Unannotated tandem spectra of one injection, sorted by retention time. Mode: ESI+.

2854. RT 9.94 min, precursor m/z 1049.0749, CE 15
> 76.9585=376
> 228.8440=294
> 732.0345=302
> 775.1888=325
> 780.3051=443
> 862.4845=372
> 865.5044=379
> 870.9785=359
> 880.5507=512
> 910.4529=331
> 929.7675=384
> 947.2601=399
> 988.8687=338
> 1015.8091=344
> 1018.9846=555
> 1021.7260=361
> 1045.0188=579
> 1047.3733=999

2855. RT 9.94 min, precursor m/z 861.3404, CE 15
> 129.1034=518
> 686.4460=433
> 696.4062=459
> 712.0798=537
> 713.5541=576
> 790.5601=999
> 798.6406=462
> 805.8546=631
> 821.0300=569
> 827.8621=420
> 831.0618=817
> 840.8481=615
> 846.9802=443
> 848.8481=732
> 849.0334=605
> 850.3074=472
> 855.0345=449
> 859.6473=729

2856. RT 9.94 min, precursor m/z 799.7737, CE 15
> 86.0969=94
> 129.1011=138
> 136.0753=97
> 308.9362=999
> 311.1790=95
> 352.1907=132
> 362.1893=98
> 598.0403=109
> 656.9324=108
> 678.2571=185
> 694.7370=159
> 697.8676=282
> 724.6970=112
> 735.9541=164
> 740.0171=144
> 782.1700=95
> 783.8458=128
> 794.8973=115

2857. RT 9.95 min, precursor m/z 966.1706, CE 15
> 599.0891=419
> 741.9077=479
> 759.1052=632
> 767.5471=531
> 790.3790=999
> 834.4231=550
> 854.7808=525
> 868.5510=588
> 886.0576=539
> 893.9977=698
> 901.6016=627
> 913.4955=460
> 924.0692=865
> 944.9838=430
> 948.6479=731
> 957.6885=722
> 960.6726=712
> 962.7751=775

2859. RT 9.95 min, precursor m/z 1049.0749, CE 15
> 117.0705=997
> 129.1030=493
> 829.3414=483
> 832.5687=728
> 857.9210=606
> 866.7691=426
> 890.4554=435
> 942.1046=603
> 977.9982=481
> 1002.7938=387
> 1005.7315=999
> 1016.0985=377
> 1026.4561=595
> 1026.6527=658
> 1029.9331=448
> 1038.8623=839
> 1045.5339=487
> 1046.3601=495

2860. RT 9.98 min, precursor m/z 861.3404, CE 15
> 70.0653=999
> 119.0491=645
> 129.1048=709
> 183.1111=518
> 239.1211=465
> 409.1779=489
> 502.4734=469
> 718.5356=890
> 772.1312=464
> 775.9962=636
> 782.5818=572
> 795.8163=499
> 805.8888=973
> 832.2526=484
> 834.1837=850
> 840.9577=528
> 841.0789=919
> 851.4692=484

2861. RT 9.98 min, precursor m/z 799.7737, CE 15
> 86.0952=586
> 86.0986=578
> 129.1030=636
> 136.0763=898
> 530.9754=449
> 544.0972=443
> 548.2966=507
> 570.8109=657
> 628.7294=812
> 700.3546=486
> 703.3964=999
> 711.1024=994
> 717.9546=470
> 740.5792=684
> 755.4805=924
> 756.8688=491
> 772.1614=534
> 776.7327=572

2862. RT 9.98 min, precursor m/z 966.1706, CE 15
> 136.0778=129
> 552.1204=183
> 663.6103=122
> 686.6895=121
> 773.4709=209
> 800.3210=999
> 832.6918=139
> 841.8078=121
> 871.4414=184
> 873.7617=149
> 882.6141=238
> 888.7351=143
> 895.3328=176
> 912.6438=158
> 932.1602=184
> 934.2020=131
> 949.7084=163
> 962.1669=168

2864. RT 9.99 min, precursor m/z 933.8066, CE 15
> 94.8838=741
> 110.8658=420
> 294.9949=683
> 611.0169=439
> 829.0617=374
> 863.6149=793
> 868.8420=762
> 874.9960=933
> 878.7975=867
> 889.6539=593
> 892.8544=926
> 898.0720=930
> 900.0579=441
> 903.6055=731
> 905.0003=411
> 905.9655=999
> 910.2054=662
> 910.4847=633

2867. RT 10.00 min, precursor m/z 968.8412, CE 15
> 118.9370=749
> 589.2908=572
> 737.8072=427
> 755.7003=512
> 804.2516=795
> 810.1927=653
> 828.8516=999
> 845.4441=534
> 855.9097=436
> 874.4642=874
> 900.2050=585
> 901.7300=474
> 902.4443=501
> 909.5692=719
> 912.2559=457
> 913.1465=618
> 966.2157=479
> 966.5641=727

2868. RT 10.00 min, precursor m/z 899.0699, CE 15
> 342.6544=586
> 505.2252=411
> 752.9849=445
> 771.8242=432
> 773.1759=577
> 777.0375=374
> 811.1650=413
> 863.1087=398
> 868.5834=467
> 871.1920=506
> 873.4572=398
> 875.9525=418
> 879.5741=769
> 884.0604=523
> 888.7915=573
> 894.1122=999
> 894.6140=381
> 895.3429=410

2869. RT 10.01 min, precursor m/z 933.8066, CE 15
> 84.0806=691
> 120.0805=529
> 721.9048=525
> 744.3935=553
> 758.8760=612
> 766.5599=498
> 833.7920=698
> 837.4373=799
> 843.7046=760
> 847.2570=999
> 855.2407=671
> 874.0905=678
> 877.9891=888
> 883.3227=667
> 894.6874=695
> 901.0272=591
> 905.9492=788
> 924.8750=515

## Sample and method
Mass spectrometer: Waters SYNAPT G2-S
